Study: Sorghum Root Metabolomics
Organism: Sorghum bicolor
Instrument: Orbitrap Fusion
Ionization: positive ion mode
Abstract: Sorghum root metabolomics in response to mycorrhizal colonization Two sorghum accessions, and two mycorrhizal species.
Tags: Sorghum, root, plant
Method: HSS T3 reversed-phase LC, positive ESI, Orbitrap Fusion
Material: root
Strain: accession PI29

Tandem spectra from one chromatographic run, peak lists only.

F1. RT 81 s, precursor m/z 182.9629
(98.9789, 41);(105.0024, 56);(116.9882, 76);(134.0256, 29);(134.9984, 690);(144.9827, 113);(151.8294, 36);(153.0088, 375);(162.9934, 1000)

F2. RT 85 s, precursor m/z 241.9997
(134.9984, 105);(153.0090, 115);(162.9934, 291);(172.9786, 19);(190.9884, 1000);(200.9733, 18);(218.9833, 937);(231.9694, 22)

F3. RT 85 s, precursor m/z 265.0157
(116.9880, 14);(134.9986, 96);(144.9831, 24);(153.0092, 41);(162.9935, 173);(172.9780, 100);(190.9886, 731);(200.9730, 169);(218.9836, 1000)

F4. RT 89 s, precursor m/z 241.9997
(134.9985, 113);(153.0090, 117);(162.9934, 278);(172.9784, 22);(190.9884, 1000);(200.9733, 22);(218.9834, 960);(231.9694, 23)

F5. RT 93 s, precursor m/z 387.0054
(175.0236, 50);(181.0629, 33);(190.9984, 53);(193.0336, 52);(209.0090, 52);(213.0747, 40);(219.0827, 135);(235.0563, 1000);(251.0305, 387)

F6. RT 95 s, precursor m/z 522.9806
(125.8886, 32);(219.0827, 92);(235.0569, 1000);(251.0307, 277);(298.8722, 40);(382.8232, 32)

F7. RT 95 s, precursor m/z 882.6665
(114.0704, 45);(122.9241, 1000);(173.0089, 50);(190.9116, 622);(206.8856, 801);(207.0506, 55);(212.8425, 52);(216.0144, 68);(223.0247, 106);(231.9882, 103);(235.0565, 116);(251.0301, 161);(252.9893, 45);(258.8112, 45);(258.8991, 491);(274.8732, 973);(290.8475, 237);(321.9579, 50);(401.9878, 56);(757.7755, 61)

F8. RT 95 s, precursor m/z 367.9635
(85.5617, 32);(102.4848, 33);(173.5034, 161);(200.0398, 64);(216.0143, 1000);(231.9882, 404)

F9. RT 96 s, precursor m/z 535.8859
(130.8719, 20);(136.1018, 16);(146.8436, 13);(215.9908, 31);(216.0142, 643);(231.9883, 1000);(253.9702, 152);(269.9448, 51);(321.9591, 24)

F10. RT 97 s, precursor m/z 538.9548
(157.7994, 30);(199.1013, 27);(219.0833, 54);(235.0567, 1000);(235.0830, 66);(251.0308, 749);(251.0600, 41);(426.2804, 33)

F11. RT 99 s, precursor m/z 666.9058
(165.8976, 12);(177.0237, 27);(186.9150, 11);(191.9452, 13);(192.9982, 709);(193.0191, 20);(207.0149, 16);(208.9722, 1000);(210.9704, 56);(230.9542, 46);(306.9918, 13);(329.0243, 122);(344.9985, 330);(346.9950, 27);(347.0344, 85);(363.0080, 59);(369.0142, 33);(384.9899, 56);(453.3885, 12)

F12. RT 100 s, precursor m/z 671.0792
(177.0244, 162);(192.9983, 1000);(194.9968, 49);(208.9723, 458);(209.9740, 14);(210.9704, 133);(329.0246, 45);(331.0228, 16);(331.0605, 60);(344.9985, 37);(346.9961, 45);(347.0348, 100);(363.0094, 11);(369.0150, 16)

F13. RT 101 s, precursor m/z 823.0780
(103.9250, 19);(177.0253, 39);(192.9985, 945);(208.9724, 1000);(210.9706, 58);(222.9863, 35);(247.9131, 24);(324.2347, 19);(329.0244, 270);(344.9982, 301);(346.9954, 74);(347.0365, 41);(363.0082, 24);(368.1164, 22);(400.8020, 22);(463.0456, 28);(663.9477, 21)

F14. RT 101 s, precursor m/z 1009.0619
(192.9986, 273);(207.0150, 32);(208.9723, 1000);(210.9707, 73);(222.9879, 56);(269.8606, 26);(329.0251, 88);(344.9992, 212);(363.0104, 54);(401.9507, 35)

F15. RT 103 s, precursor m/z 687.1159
(104.8928, 40);(123.0435, 469);(124.0471, 149);(163.9948, 50);(165.0542, 1000);(166.0575, 458);(404.0691, 41)

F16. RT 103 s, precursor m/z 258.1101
(86.0960, 219);(104.1065, 1000);(124.9993, 502);(184.0730, 441)

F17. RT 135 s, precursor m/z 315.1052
(107.0489, 98);(161.1132, 64);(211.1475, 75);(241.1951, 89);(251.1794, 262);(269.1895, 224);(281.0209, 56);(315.1051, 1000)

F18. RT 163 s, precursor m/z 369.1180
(80.5615, 44);(86.0960, 1000);(132.1015, 536);(144.3590, 50);(173.5111, 135);(181.8026, 45)

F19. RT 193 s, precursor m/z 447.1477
(170.8164, 47);(247.9350, 48);(285.0755, 519);(315.1047, 140);(447.1475, 1000)

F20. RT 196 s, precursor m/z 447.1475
(152.0540, 18);(162.0624, 21);(285.0752, 188);(315.1050, 109);(447.1469, 1000)

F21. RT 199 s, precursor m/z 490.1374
(145.0276, 133);(145.5235, 57);(173.5158, 188);(177.0543, 1000);(186.2748, 50)

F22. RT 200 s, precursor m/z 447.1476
(84.9909, 20);(99.9274, 19);(283.7393, 19);(285.0751, 169);(293.0294, 18);(315.1041, 96);(447.1468, 1000)

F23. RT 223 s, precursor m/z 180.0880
(103.0538, 56);(105.0694, 54);(119.0725, 338);(134.0960, 1000);(180.0872, 61)

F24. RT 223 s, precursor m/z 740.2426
(122.0266, 182);(153.0544, 343);(195.0650, 1000);(442.1430, 38)

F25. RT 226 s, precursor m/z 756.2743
(149.0596, 43);(161.0592, 11);(166.0633, 15);(167.0704, 263);(181.0860, 383);(193.0853, 18);(211.0966, 1000);(315.0540, 13)

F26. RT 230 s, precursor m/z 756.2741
(149.0593, 51);(167.0700, 268);(181.0856, 401);(193.0861, 14);(211.0961, 1000)

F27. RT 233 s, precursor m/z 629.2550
(146.0597, 108);(188.0704, 1000);(205.0971, 161);(256.8880, 45);(302.2256, 47);(364.3213, 46)

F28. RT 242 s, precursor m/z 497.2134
(88.8633, 41);(118.0647, 53);(146.0594, 86);(188.0701, 1000);(201.1409, 44);(205.0972, 84);(283.7449, 43)

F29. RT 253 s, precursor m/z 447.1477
(251.9984, 40);(285.0752, 197);(315.1054, 91);(447.1471, 1000)

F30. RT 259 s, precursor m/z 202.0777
(80.7018, 43);(86.0959, 1000);(97.3229, 37);(101.3153, 45);(132.1016, 124);(141.3020, 46);(166.9231, 39);(173.5106, 176)
